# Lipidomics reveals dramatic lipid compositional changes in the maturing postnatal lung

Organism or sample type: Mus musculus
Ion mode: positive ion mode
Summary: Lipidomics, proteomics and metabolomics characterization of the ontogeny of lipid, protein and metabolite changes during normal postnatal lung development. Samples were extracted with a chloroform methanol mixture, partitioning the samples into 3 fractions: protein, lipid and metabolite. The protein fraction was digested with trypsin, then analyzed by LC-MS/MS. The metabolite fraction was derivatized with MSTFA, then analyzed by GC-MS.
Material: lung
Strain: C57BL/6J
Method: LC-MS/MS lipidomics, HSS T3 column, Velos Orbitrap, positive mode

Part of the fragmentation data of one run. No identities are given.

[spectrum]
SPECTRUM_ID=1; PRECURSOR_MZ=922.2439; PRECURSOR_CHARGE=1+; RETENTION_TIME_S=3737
Mass,int
607.0984,5
533.1780,4
459.1143,7
445.0541,6
429.0535,12
385.1294,7
371.0236,12
354.9855,16
341.0509,5
311.0122,15
280.9743,5
267.0135,4
236.9770,100
206.9580,8

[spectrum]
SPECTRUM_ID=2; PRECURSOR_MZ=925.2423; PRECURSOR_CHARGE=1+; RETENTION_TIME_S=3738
Mass,int
311.0945,5
240.0749,6
239.0738,29
238.0778,44
237.0773,100
223.0621,4

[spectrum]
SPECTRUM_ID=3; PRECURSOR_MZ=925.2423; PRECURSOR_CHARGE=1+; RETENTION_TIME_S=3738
Mass,int
610.2434,7
447.1856,6
446.1030,7
431.1152,6
430.0563,7
372.1110,11
358.0194,7
357.0860,9
356.1078,10
355.0229,12
313.0760,8
312.0445,11
311.0565,13
240.0961,10
239.0131,38
238.0055,66
237.0138,100
206.9947,8

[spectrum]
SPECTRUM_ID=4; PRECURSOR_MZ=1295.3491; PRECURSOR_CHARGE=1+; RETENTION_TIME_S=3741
Mass,int
1277.9523,6
1262.1786,8
1261.3190,100
1260.0773,33
1245.4960,9
1237.9435,27
1237.1412,23
1022.4469,15
817.1248,16
670.4489,14
666.3244,13
480.3943,14
429.0577,12
372.1240,15
356.9970,8
355.1659,13
326.8267,11
325.0645,16

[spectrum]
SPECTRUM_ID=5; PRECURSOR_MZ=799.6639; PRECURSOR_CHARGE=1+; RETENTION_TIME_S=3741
Mass,int
781.6766,17
740.6180,8
739.6622,10
658.7179,5
184.0481,100

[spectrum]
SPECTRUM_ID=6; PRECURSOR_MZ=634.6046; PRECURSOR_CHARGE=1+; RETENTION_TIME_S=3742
Mass,int
617.5394,11
616.6234,100
574.4836,20
552.6172,4
546.4567,18
524.4797,5
406.3037,5
378.2419,11
377.2645,9

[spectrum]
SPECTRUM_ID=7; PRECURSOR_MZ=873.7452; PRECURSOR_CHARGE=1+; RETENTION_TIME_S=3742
Mass,int
856.8525,8
844.6750,8
831.7546,10
816.6813,25
815.6526,21
814.9137,9
733.5615,100
692.6567,4
691.6581,5
689.6329,58
653.3556,5
183.9849,50

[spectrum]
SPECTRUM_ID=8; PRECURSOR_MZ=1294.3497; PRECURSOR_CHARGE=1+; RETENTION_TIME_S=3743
Mass,int
1260.4272,100
1258.2279,15
1134.0901,13
1112.9910,10
1078.7474,10
1038.3840,14
905.5695,4
830.0085,6
691.8900,5
604.5880,9
503.1792,7
429.1991,9

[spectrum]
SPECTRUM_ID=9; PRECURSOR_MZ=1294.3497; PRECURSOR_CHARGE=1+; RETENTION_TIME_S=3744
Mass,int
1286.1355,21
1259.3879,72
1258.6346,100
1179.7085,14
1151.8002,58
910.7618,26
840.6647,49
815.7908,23
814.7703,16
686.2581,13
684.9106,12
641.5742,11
623.6948,34
602.3828,13
519.0377,8
508.3882,10
429.1744,52
355.1869,18

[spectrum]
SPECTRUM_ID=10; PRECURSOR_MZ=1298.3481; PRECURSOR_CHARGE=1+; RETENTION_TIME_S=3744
Mass,int
1263.4749,82
1262.8625,100
1242.5325,38
1238.6486,26
1173.8092,11
1056.1782,9
749.6672,99
630.4231,67
480.4406,33
355.6975,21
342.1358,39
341.0115,21
281.9445,22

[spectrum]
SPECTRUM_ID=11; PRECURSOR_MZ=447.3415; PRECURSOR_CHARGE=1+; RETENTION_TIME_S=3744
Mass,int
430.9525,12
418.4740,4
307.1231,30
289.0693,100
149.0469,4
141.0226,86
99.0844,17
85.0963,23

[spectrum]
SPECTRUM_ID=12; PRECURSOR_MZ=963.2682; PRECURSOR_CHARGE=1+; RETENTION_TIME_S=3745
Mass,int
946.5909,51
945.6174,100
927.2933,40
918.0238,23
904.5066,21
903.6388,69
897.7606,24
893.8745,19
873.6000,22
773.6476,25
734.6409,39
682.3879,34
681.6764,86
637.8600,21
514.1541,20
493.5424,24
403.2054,18
389.4322,19

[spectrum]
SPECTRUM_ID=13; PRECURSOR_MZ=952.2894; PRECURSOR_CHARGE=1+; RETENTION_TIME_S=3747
Mass,int
903.2450,100
902.6372,15
681.1710,7
237.0335,18

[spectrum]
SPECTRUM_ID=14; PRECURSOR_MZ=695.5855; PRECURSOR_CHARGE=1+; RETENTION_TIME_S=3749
Mass,int
686.8203,20
678.6815,100
677.7975,96
660.7068,38
639.5645,18
621.5765,17
604.6637,26
590.6616,51
576.5011,44
572.5954,22
571.7369,36
439.4604,18
422.4889,18
409.1947,21
399.3556,29
398.4033,19
394.2573,17
355.3506,26

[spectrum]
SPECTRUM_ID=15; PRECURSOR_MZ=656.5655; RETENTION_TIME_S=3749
Mass,int
639.5222,30
579.4905,38
578.5607,6
551.4761,100
550.4843,24
549.4706,5
411.3155,21
410.3167,18
409.2984,7
385.2912,22
384.2862,23
383.2717,71
382.2900,70
381.2870,30
357.2628,21
356.2597,31
355.2631,14

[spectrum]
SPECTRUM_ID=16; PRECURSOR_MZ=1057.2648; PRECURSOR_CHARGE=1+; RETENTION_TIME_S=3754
Mass,int
519.2919,21
505.1330,19
447.1132,39
446.2862,53
445.0471,77
431.0766,21
430.1109,45
429.0803,58
373.1519,38
372.1121,56
371.0942,95
357.0433,30
355.9750,46
355.0727,100
342.0952,28
341.0044,33
280.9958,31
267.0476,35

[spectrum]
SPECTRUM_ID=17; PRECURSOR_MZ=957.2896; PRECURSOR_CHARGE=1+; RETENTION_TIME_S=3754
Mass,int
649.4184,6
621.9348,6
587.0234,7
428.0903,6
350.2179,6
241.0719,7
240.0746,16
239.0738,50
238.0778,56
237.0773,100
205.8382,7
179.1847,5
163.0602,8
104.8496,7

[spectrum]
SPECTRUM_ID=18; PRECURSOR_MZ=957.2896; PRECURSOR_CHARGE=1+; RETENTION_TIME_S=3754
Mass,int
908.2122,100
907.4547,16
239.0289,5
238.0328,5
236.9988,7

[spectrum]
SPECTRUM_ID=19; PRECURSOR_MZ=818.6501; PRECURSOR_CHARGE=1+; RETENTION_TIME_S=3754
Mass,int
186.0761,12
185.0754,23
184.0718,100

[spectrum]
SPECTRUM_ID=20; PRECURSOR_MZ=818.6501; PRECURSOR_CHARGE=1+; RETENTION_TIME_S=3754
Mass,int
800.7443,6
633.6606,9
563.0413,7
355.0557,5
185.9553,14
184.9811,28
183.9688,100

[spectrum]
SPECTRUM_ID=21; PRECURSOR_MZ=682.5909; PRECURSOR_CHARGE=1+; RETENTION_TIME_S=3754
Mass,int
665.6638,51
664.7597,58
591.6550,12
577.5869,16
549.5817,100
548.6113,47
547.5984,12
438.4385,14
437.5348,14
436.4026,17
411.3189,68
410.3297,80
409.3851,36
385.3596,17
384.3214,21
383.3289,25
382.3843,17
381.4183,10

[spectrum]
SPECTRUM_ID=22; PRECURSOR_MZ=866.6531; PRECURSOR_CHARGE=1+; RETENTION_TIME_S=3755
Mass,int
808.6215,5
807.5352,11
725.7058,5
683.5026,4
681.5159,13
183.9571,100

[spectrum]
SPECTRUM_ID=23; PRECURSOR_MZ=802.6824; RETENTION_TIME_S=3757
Mass,int
784.6724,17
661.6986,22
640.7219,4
185.0051,14
183.9851,100

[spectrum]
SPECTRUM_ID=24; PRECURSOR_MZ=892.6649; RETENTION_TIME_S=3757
Mass,int
874.7766,5
843.5988,7
815.2029,21
707.6090,28
587.5082,6
577.7098,7
577.0874,5
561.4769,5
429.1915,6
370.9606,4
355.0709,7
281.0349,5
237.0691,16
184.9517,7
184.0215,100

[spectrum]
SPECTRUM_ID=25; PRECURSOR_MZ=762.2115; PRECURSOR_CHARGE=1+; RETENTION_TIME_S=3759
Mass,int
417.0322,5
361.0242,8
360.0274,4
359.0255,4
301.0571,12
300.0601,6
299.0595,10
283.0468,5
281.0494,5
225.0408,5
221.0827,5
184.0718,100
151.0403,5
149.0438,10

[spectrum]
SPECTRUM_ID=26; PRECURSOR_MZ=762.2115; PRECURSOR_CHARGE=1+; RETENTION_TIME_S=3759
Mass,int
507.0832,88
506.0649,61
505.0798,74
504.1372,20
503.1477,11
433.0908,41
432.0661,24
431.0731,58
430.1183,15
417.0264,10
357.1027,17
343.0488,16
284.9928,14
283.9791,20
283.0084,86
281.9994,40
281.0023,53
184.0272,100

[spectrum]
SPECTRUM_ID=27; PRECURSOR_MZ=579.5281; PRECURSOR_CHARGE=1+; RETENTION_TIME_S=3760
Mass,int
579.5360,100
323.3686,1
267.1957,19
249.1971,4
239.1640,24
221.1397,2
179.1832,1
151.0987,3
137.0898,4
125.0751,1
123.0810,4

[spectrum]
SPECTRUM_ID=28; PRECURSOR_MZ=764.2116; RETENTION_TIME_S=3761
Mass,int
419.0292,7
417.0307,7
363.0208,6
362.0233,7
361.0228,6
359.0594,5
357.0646,4
303.0533,7
302.0555,7
301.0565,13
300.0595,6
299.0585,6
283.0460,7
223.0790,5
185.0753,18
184.0716,100
151.0401,6
149.0436,8

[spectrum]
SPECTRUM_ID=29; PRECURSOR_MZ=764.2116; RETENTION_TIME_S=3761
Mass,int
623.5942,17
509.0784,43
508.0991,46
507.0992,83
506.0984,40
504.9814,32
434.0258,16
433.1130,47
432.1742,27
431.0381,19
343.0644,13
284.9921,37
284.0104,34
283.0065,68
281.9995,24
281.0062,23
184.9970,22
184.0122,100

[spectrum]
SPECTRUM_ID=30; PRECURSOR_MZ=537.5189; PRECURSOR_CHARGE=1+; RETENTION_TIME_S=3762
Mass,int
520.2713,30
519.5328,16
504.1602,9
297.2915,41
282.1074,4
281.1963,100
263.2193,30
239.1302,22
225.1521,41
183.2068,8
169.1367,20
165.1094,6
155.1127,20
141.0576,22
137.0920,5
127.1199,20
123.0633,7
113.0690,11

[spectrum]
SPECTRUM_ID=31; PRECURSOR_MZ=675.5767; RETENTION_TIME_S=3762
Mass,int
658.4016,5
657.5901,100
391.2666,21
390.3320,28
389.2460,10
373.3287,5
372.2960,7
343.2587,22
342.2988,40
341.2542,25
317.1890,22
316.2080,43
315.2347,23
299.1985,5
298.2276,12
297.1933,8
217.1199,4
203.1810,6

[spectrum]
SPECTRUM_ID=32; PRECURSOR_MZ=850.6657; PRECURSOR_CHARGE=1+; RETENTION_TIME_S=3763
Mass,int
791.5557,14
709.5931,100
183.9722,40

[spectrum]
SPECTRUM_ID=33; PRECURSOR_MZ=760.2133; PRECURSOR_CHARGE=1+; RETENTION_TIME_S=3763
Mass,int
417.0317,38
415.0329,26
361.0241,47
360.0261,29
359.0254,54
357.0651,23
355.0677,27
341.0156,24
301.0569,48
300.0599,39
299.0593,100
283.0460,24
281.0488,47
225.0409,33
221.0827,36
184.0724,31
167.0540,30
149.0437,79

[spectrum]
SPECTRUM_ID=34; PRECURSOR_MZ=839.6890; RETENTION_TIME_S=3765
Mass,int
821.6782,22
781.4325,5
780.6296,100
779.8260,12
698.6688,5
656.6022,12
654.6413,5
184.0342,88

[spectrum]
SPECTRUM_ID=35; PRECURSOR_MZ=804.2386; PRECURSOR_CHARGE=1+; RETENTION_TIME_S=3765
Mass,int
786.7147,11
785.8265,22
761.6201,11
745.5994,10
744.6912,11
663.6024,6
619.6095,9
605.7206,6
420.3158,23
385.2453,10
373.0722,4
185.9735,11
185.0526,23
184.0197,100

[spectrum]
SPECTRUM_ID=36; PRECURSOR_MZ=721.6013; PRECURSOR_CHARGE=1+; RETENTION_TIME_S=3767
Mass,int
704.6915,4
661.4463,7
580.6455,5
411.4291,6
184.9660,19
183.9804,100

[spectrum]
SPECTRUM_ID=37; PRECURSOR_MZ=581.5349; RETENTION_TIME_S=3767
Mass,int
581.5388,100
563.5416,23
313.2223,13
269.2019,5
268.2080,10
267.1989,7
257.2616,1
250.2342,1
249.2222,1
241.2110,4
240.1819,11
239.1308,9
222.2329,2
151.0671,1
138.0446,2
137.0760,3
124.0791,1
123.0566,2

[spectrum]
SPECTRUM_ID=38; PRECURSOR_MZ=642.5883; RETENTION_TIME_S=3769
Mass,int
625.5692,46
624.5905,100
612.7130,11
607.5767,31
537.5240,5
369.2598,11
368.3271,9
355.3576,4
343.2829,7
342.2620,9
341.2590,9
340.2299,9
314.2242,6
313.2039,4
280.2293,5
276.3298,4
264.2130,5
262.1951,52

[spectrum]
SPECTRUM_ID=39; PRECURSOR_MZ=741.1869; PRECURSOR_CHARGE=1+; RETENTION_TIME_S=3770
Mass,int
295.3164,21
294.3132,100
267.2856,19
266.2819,98
184.0712,8
146.9809,8

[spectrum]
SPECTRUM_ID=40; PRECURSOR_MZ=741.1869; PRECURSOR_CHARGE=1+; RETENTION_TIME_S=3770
Mass,int
724.6984,37
723.5803,9
698.7325,5
682.5172,46
681.5094,78
616.6837,6
600.6047,49
552.6570,4
468.4370,9
467.4485,14
396.4201,20
395.3269,19
348.3436,7
322.2944,5
311.2146,8
295.2761,24
294.2593,100
266.2641,82

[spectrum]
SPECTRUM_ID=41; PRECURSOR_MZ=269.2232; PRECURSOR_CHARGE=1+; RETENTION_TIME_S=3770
Mass,int
251.1354,42
227.1505,27
213.0781,100
199.1108,25
189.1682,33
187.1596,16
177.1625,19
175.1370,36
173.0293,15
163.1026,13
161.1293,18
159.0863,15
157.1380,13
147.1106,13
119.1129,17
109.0641,15
95.0645,14
93.0512,21

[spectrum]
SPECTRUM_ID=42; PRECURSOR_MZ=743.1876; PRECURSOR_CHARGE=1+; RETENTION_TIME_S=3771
Mass,int
717.9871,5
542.2767,5
443.8284,5
355.3778,4
296.3178,9
295.3168,36
294.3138,15
268.2903,11
267.2854,26
266.2811,21
245.9978,5
185.0745,7
184.8684,4
184.0716,100
149.0594,5
147.8981,4
146.9807,16
110.9435,5

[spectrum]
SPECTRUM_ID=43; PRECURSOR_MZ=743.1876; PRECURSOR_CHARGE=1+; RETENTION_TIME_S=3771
Mass,int
726.6572,24
725.6196,50
724.7192,16
684.5352,55
683.4857,100
682.7279,12
602.5382,29
601.6066,8
473.3922,7
398.2721,31
397.2855,53
371.3134,7
312.3258,8
311.2515,12
295.2147,9
294.2999,7
267.2828,8
183.9804,49

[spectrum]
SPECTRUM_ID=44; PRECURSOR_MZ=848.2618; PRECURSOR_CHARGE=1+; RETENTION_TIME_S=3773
Mass,int
829.2980,6
789.5883,6
788.6766,8
741.1946,4
459.1080,6
445.0970,7
429.1202,9
385.1134,5
371.1265,11
355.0415,11
311.0449,11
281.0223,5
237.0224,100
206.9923,9
184.0046,7

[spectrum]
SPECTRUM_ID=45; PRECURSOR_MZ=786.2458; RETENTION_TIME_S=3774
Mass,int
768.7081,6
767.6974,13
726.5388,8
644.7055,5
391.2981,16
390.2875,17
184.9483,5
184.0176,100

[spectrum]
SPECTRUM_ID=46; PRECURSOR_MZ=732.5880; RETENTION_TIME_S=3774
Mass,int
715.5641,11
714.5605,20
420.2851,33
392.2652,15
369.2868,30
364.2170,100
313.1647,6
184.0014,43

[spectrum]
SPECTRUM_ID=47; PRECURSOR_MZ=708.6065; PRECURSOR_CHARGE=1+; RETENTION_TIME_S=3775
Mass,int
607.3899,7
575.4892,22
574.4893,10
551.3229,17
495.2610,9
437.3519,17
436.3476,19
435.3446,9
411.3331,14
410.3306,21
409.3274,6
264.2372,6
237.2218,5
186.0761,10
185.0756,23
184.0718,100
121.0999,5
99.0801,6

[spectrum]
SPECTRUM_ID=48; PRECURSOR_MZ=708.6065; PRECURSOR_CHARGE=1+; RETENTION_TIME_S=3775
Mass,int
691.5394,70
690.6494,7
673.6631,6
663.4043,71
607.1641,4
575.4824,100
574.5742,41
573.5577,10
437.4247,43
436.3442,51
435.4202,16
411.3688,21
410.3839,31
409.2690,12
185.0556,7
184.0628,18

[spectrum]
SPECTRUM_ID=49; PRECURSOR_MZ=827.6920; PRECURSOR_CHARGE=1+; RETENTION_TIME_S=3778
Mass,int
809.7074,26
686.6482,21
183.9857,100

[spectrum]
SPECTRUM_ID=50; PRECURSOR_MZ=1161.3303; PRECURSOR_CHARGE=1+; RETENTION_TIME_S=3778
Mass,int
1127.2441,30
1126.4348,6
1113.2627,100
1112.5455,27
578.0245,6
505.0672,18
503.1716,17
446.9564,7
431.0659,18
430.1395,22
429.1460,53
371.0743,7
357.1457,13
356.1470,17
355.0448,42
341.0648,14
282.0237,5
280.9364,15

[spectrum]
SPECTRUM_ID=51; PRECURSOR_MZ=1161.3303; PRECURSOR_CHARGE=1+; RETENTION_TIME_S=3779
Mass,int
1126.3043,46
1112.2467,100
1111.1299,20
652.2039,8
578.1722,10
577.0294,8
504.1177,19
503.1698,32
446.0838,9
445.2537,9
430.0721,42
429.0172,77
355.9857,33
355.0181,57
342.0712,10
341.0162,23
281.0842,16
267.0518,10

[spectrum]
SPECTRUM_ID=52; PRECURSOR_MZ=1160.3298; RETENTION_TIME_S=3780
Mass,int
1125.3423,29
1124.5447,9
1111.1660,96
1109.8756,9
1094.9965,4
651.2927,6
577.0651,12
503.1554,30
445.1222,14
429.0768,100
371.0908,6
354.9982,47
341.0541,18
325.0323,7
280.9810,32
267.0494,11
250.9202,5

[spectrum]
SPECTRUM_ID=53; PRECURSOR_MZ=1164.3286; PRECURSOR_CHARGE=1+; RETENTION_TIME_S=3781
Mass,int
1148.0588,11
1129.5319,100
1122.4329,9
1115.1941,42
971.8004,9
953.7172,10
658.3440,27
505.1022,17
281.0646,42

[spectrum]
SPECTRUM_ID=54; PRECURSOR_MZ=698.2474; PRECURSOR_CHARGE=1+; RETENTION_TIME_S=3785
Mass,int
369.1193,17
355.0676,12
313.1114,7
312.2957,6
311.2921,7
299.0596,53
295.1011,38
281.0493,27
239.0932,62
227.0207,7
225.0411,100
221.0828,100
209.0097,5
167.0543,22
149.0438,64

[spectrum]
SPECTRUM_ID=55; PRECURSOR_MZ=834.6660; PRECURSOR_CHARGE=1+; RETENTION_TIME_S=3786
Mass,int
834.6724,100
185.0752,2
184.0718,27

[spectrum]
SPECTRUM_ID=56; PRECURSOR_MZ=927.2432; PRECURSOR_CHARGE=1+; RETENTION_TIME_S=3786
Mass,int
313.0928,4
241.0710,5
240.0753,19
239.0741,63
238.0781,56
237.0775,100
223.0620,6

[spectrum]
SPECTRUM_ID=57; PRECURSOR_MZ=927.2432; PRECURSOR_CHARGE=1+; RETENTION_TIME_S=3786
Mass,int
909.8666,8
462.2185,14
448.1617,8
431.2009,9
374.1385,8
373.0541,10
372.0886,8
357.0439,7
313.9637,8
313.0351,14
312.1426,14
311.0896,11
240.0041,28
239.0209,83
238.0382,74
237.0530,100
208.0021,8
207.0630,9

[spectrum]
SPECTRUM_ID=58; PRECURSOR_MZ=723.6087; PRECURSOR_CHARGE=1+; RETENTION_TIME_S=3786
Mass,int
706.6438,48
705.6599,100
688.6191,13
687.3197,18
681.4558,13
665.2494,30
663.5315,35
659.7600,45
658.9156,13
625.6298,16
618.6138,24
617.6344,16
599.5540,35
437.3401,52
383.2556,18
365.2338,22
363.3684,17
183.9920,39

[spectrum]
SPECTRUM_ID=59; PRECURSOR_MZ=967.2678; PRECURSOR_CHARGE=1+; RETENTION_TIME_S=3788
Mass,int
949.8398,100
934.1772,57
922.8534,30
921.9879,38
908.7357,44
907.5862,23
890.1737,91
821.4862,31
813.0874,36
712.1782,37
623.5400,42
612.5590,39
537.2375,55
527.3823,30
521.5159,39
416.2232,23
359.2803,26
236.9685,26

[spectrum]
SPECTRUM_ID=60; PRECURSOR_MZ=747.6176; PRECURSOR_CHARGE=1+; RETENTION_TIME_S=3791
Mass,int
729.7498,9
606.5685,44
605.4596,10
431.3510,14
430.4308,6
185.1296,18
183.9786,100
